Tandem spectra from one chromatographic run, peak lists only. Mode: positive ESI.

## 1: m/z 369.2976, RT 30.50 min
above 50% of base peak: 369.298 | below 4%: 203.072 233.100 268.264 69.070 95.085 73.047 109.101 327.236 71.087 202.067 331.138 101.059 308.904 247.140 213.165 283.263 82.946 285.024 159.005 83.086 285.221 301.242 142.940 204.074 214.888 283.031 297.104 367.305 99.117 110.059 198.997 215.123 237.091 206.876 80.024

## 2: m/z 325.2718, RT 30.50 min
above 50% of base peak: 325.272 | 4-15%: 233.900 186.221 190.033 100.077 284.296 159.045 215.889 261.896 | below 4%: 243.886 90.976 126.967 115.965 163.150 81.071 85.102 83.087 172.045 235.896 95.085 129.056 149.132 191.038 238.881 217.884 97.102 101.072 206.030 67.055 262.898 279.073 71.086 72.081 238.114 57.069 137.134

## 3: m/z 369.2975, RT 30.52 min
above 50% of base peak: 369.298 | below 4%: 184.889 233.100 203.070 283.267 324.329 285.008 327.233 367.243 268.261 83.085 90.976 367.298 286.813 296.299 221.152 95.086 200.238 147.117 237.114 71.066 219.036 328.236 102.077 137.130 141.027 235.130 209.082 223.100 240.914 271.128 325.368 91.057 219.086 241.124 280.266

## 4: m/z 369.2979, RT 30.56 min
above 50% of base peak: 369.299 | below 4%: 233.103 88.077 123.117 327.234 184.888 367.302 285.014 203.074 120.966 73.047 85.101 158.963 69.071 101.060 90.978 327.272 324.325 202.123 197.062 101.072 287.272 307.230 198.999 332.102 214.057 249.045 255.101 325.263 271.107 286.251 226.221 240.152 351.302 209.999 245.108

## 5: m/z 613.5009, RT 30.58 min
above 50% of base peak: 613.503 | 4-15%: 449.238 281.049 | below 4%: 450.242 333.242 399.255 231.066 448.232 283.263 469.378 81.030 211.119 73.064 249.112 355.067 389.218 229.197 343.223 373.101 469.350 211.085 233.079 468.372 471.232 123.117 186.886 85.067 185.124 191.034 610.624 230.203 334.207 334.879 342.220 330.241 569.539

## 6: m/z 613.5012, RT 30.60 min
above 50% of base peak: 613.502 | 15-50%: 449.237 | 4-15%: 281.049 399.255 | below 4%: 399.237 231.066 450.239 101.071 240.152 363.174 385.179 83.086 221.187 389.214 81.071 88.076 333.241 319.222 610.645 611.647 175.133 611.321 230.057 311.297 361.185 439.341 272.091 383.168 448.230 477.303 145.121 308.239 188.109 236.042 312.294 309.279

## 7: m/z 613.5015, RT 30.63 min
above 50% of base peak: 613.502 | 4-15%: 449.238 281.048 | below 4%: 399.254 333.241 450.244 89.061 448.227 313.273 400.257 71.086 469.380 309.276 81.031 231.065 283.283 610.649 73.029 311.300 389.251 211.088 133.086 259.170 470.358 240.153 229.049 611.511 207.113 249.171 115.074 442.355 611.489 311.216 499.157 289.164 371.100

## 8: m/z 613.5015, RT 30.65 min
above 50% of base peak: 613.502 | 4-15%: 449.239 281.051 | below 4%: 333.243 399.254 399.236 101.071 283.265 389.214 313.275 211.088 81.071 331.226 479.333 133.086 400.256 236.036 448.227 451.233 430.370 611.469 334.246 213.116 73.027 69.071 339.290 443.340 450.242 469.357 280.039 311.294 226.953 275.148 439.233 59.049 312.299

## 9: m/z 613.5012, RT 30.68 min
above 50% of base peak: 613.503 | 4-15%: 449.236 | below 4%: 399.250 333.241 450.239 89.061 389.216 448.228 325.274 211.089 109.100 239.145 281.049 59.049 236.041 557.398 261.108 282.280 611.460 354.331 549.491 231.065 371.226 305.247 451.233 95.085 80.949 401.261 255.234 611.532 231.140 287.090 456.336 191.107 610.374

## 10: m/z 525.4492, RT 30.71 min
above 50% of base peak: 525.450 | 4-15%: 361.185 | below 4%: 483.364 192.996 522.594 311.203 101.071 523.473 523.605 362.188 357.147 485.378 390.299 360.175 410.343 359.173 80.947 308.296 390.047 343.135 123.116 89.060 391.307 199.088 415.296 85.100 201.098 483.288 487.393 484.361

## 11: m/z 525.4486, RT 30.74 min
above 50% of base peak: 525.450 | 4-15%: 361.185 | below 4%: 360.177 522.599 390.300 359.170 192.999 523.598 362.187 101.071 89.061 483.286 311.204 485.380 329.222 307.268 147.115 391.299 191.989 199.087

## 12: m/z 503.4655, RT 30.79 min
above 50% of base peak: 71.086 263.205 85.101 501.376 | 15-50%: 57.070 462.300 387.370 59.049 461.380 245.193 111.117 77.005 199.207 | 4-15%: 113.134 82.989 501.343 80.949 325.234 72.089 264.205 371.159 86.105 101.097 339.205 198.223 69.070 83.087 117.091 253.143 97.101 141.167 99.119 151.096 171.118 101.071 261.170

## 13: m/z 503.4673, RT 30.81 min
above 50% of base peak: 71.086 85.102 | 15-50%: 263.204 501.377 97.102 57.069 | 4-15%: 117.091 82.989 199.209 59.050 264.206 462.297 155.179 81.070 217.162 89.059 289.222 101.072 324.235 72.089 99.118 107.966 461.186 69.072 95.086 211.089 387.365 268.301 461.380 77.006 111.117 350.307 463.301 73.065 389.364 100.129

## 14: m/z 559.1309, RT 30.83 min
above 50% of base peak: 389.216 | 15-50%: 559.132 390.219 | 4-15%: 391.213 557.404 388.207 | below 4%: 357.068 358.068 392.216

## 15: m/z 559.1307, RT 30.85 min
above 50% of base peak: 559.132 389.216 | 15-50%: 390.218 | 4-15%: 357.069 391.216 301.059 358.069 287.008 225.061 223.064 356.070 | below 4%: 557.402 224.065 285.010 388.209 73.047 359.065 227.040 300.064 268.999 299.062 225.044 286.009 355.071 302.060

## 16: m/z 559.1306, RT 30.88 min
above 50% of base peak: 559.132 | 15-50%: 389.216 | 4-15%: 357.068 390.219 358.069 223.064 225.062 287.008 | below 4%: 356.071 391.213 301.060 286.011 300.063 285.010 224.064 355.071 73.047 359.067 268.997 557.404 225.044 299.063 266.999 227.041 207.032 360.176 288.008 283.050 209.031 226.062 302.060 282.054 281.052 267.999 373.101 226.043

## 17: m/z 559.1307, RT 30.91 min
above 50% of base peak: 559.132 | 15-50%: 389.216 | 4-15%: 357.069 390.219 358.069 | below 4%: 287.009 223.064 356.071 301.060 355.070 73.047 224.065 225.062 268.997 285.010 299.063 359.066 225.044 391.214 286.011 300.064 227.041 267.000 283.049 288.008 302.061 281.052 209.031 207.032 226.044 268.000 226.065 388.209 557.402 282.052 360.176

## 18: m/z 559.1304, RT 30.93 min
above 50% of base peak: 559.132 | 15-50%: 389.217 | 4-15%: 357.068 223.064 390.220 287.007 225.061 358.069 356.072 73.047 | below 4%: 301.060 285.011 224.065 355.071 391.214 299.062 268.998 359.067 225.043 286.010 267.000 300.063 302.060 283.051 281.051 288.010 207.033 209.030 557.401 226.062 226.043 360.177 282.053 268.000 227.041 284.049

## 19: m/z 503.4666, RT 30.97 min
above 50% of base peak: 71.086 85.101 | 15-50%: 501.377 99.117 387.367 263.204 | 4-15%: 57.070 117.090 97.101 264.206 86.105 111.118 80.947 82.989 59.049 388.371 118.088 83.085 118.093 72.089 195.100 501.343 308.297 217.160 | below 4%: 84.090 72.081 245.196 109.100 289.220 82.944 195.120 371.163 211.090 127.148 389.372 215.140

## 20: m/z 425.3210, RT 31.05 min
above 50% of base peak: 387.366 | 15-50%: 388.370 219.178 | 4-15%: 71.086 85.101

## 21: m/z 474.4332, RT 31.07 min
above 50% of base peak: 387.366 88.076 | 15-50%: 388.370 | 4-15%: 219.178 409.348 389.369 71.086 85.101 | below 4%: 90.977 348.268 393.373

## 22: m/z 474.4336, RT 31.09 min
above 50% of base peak: 88.076 387.366 | 15-50%: 388.370 | 4-15%: 219.178 85.101 71.086 389.370 409.348 90.977 | below 4%: 89.078 307.231 444.294 348.266 70.065 220.183 57.070

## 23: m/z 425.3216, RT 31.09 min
above 50% of base peak: 387.366 | 15-50%: 388.370 219.178 | 4-15%: 71.086 85.101

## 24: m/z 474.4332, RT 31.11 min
above 50% of base peak: 387.366 88.076 | 15-50%: 388.369 | 4-15%: 219.179 71.086 389.367 409.349 89.079 85.101 90.977 | below 4%: 348.269 220.180 390.371 307.230

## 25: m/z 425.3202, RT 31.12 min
above 50% of base peak: 387.366 | 15-50%: 388.370 219.178 | 4-15%: 71.086 85.101

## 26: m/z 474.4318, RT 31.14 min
above 50% of base peak: 387.366 88.076 | 15-50%: 388.370 | 4-15%: 219.178 389.368 71.085 85.102 409.349 90.977 | below 4%: 444.295 89.080 70.065

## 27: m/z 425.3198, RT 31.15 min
above 50% of base peak: 387.366 | 15-50%: 388.369 | 4-15%: 219.178 71.085 85.101

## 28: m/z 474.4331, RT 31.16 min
above 50% of base peak: 387.366 88.076 | 15-50%: 388.370 219.178 | 4-15%: 389.366 409.349 71.085 85.101 | below 4%: 89.079 90.977 348.269 393.375 307.229 220.183

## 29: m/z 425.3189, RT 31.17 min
above 50% of base peak: 387.366 | 15-50%: 388.369 219.178 | 4-15%: 71.086 85.101

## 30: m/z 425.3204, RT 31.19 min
above 50% of base peak: 387.366 | 15-50%: 388.370 | 4-15%: 219.178 71.086 85.101

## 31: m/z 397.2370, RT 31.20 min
above 50% of base peak: 340.358 | 15-50%: 341.361 397.239 112.112 | 4-15%: 284.295 394.349 | below 4%: 342.365 226.219 70.065 83.085 395.351 71.086 125.134 357.147

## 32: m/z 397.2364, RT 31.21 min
above 50% of base peak: 340.358 | 15-50%: 341.361 112.112 | 4-15%: 397.240 284.295 | below 4%: 395.348 69.070 342.366 83.086 88.075 130.158 394.342 215.035 113.118

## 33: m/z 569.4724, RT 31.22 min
above 50% of base peak: 405.211 569.477 | 15-50%: 237.023 355.229 404.203 | 4-15%: 406.214 240.152 187.041 236.016 | below 4%: 409.349 387.366 356.230 311.201 407.206 403.195

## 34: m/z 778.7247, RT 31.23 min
above 50% of base peak: 388.369 387.366 389.368 | 15-50%: 390.367 | 4-15%: 397.239 391.368 396.421 | below 4%: 219.178 393.375

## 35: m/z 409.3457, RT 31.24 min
above 50% of base peak: 409.348 | 4-15%: 228.233 | below 4%: 71.085 85.101 240.153 229.236

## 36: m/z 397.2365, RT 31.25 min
above 50% of base peak: 340.358 | 15-50%: 341.363 397.240 | 4-15%: 112.113 284.297 395.351 | below 4%: 342.365 71.085 81.069 198.151 88.076 215.036 395.368

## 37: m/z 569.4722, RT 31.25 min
above 50% of base peak: 405.212 569.476 | 15-50%: 237.023 355.228 404.203 | 4-15%: 406.214 240.152 236.015 | below 4%: 409.346 187.041 356.231 387.366 350.123 311.202 233.050 403.199 89.060 185.114

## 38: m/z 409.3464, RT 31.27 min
above 50% of base peak: 409.348 | 4-15%: 228.233 | below 4%: 229.237 69.070 81.070 240.152 71.086 97.102

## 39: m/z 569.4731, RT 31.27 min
above 50% of base peak: 405.211 569.477 | 15-50%: 237.023 355.229 404.203 | 4-15%: 406.215 240.152 236.015 356.233 187.040 409.349 | below 4%: 311.202 387.367 238.026 332.109

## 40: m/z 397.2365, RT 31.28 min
above 50% of base peak: 340.358 | 15-50%: 341.360 397.239 | 4-15%: 284.295 112.112 69.069 394.351 | below 4%: 395.352 285.300 83.086 342.366 215.037

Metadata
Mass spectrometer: maXis
Run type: blank
Dataset: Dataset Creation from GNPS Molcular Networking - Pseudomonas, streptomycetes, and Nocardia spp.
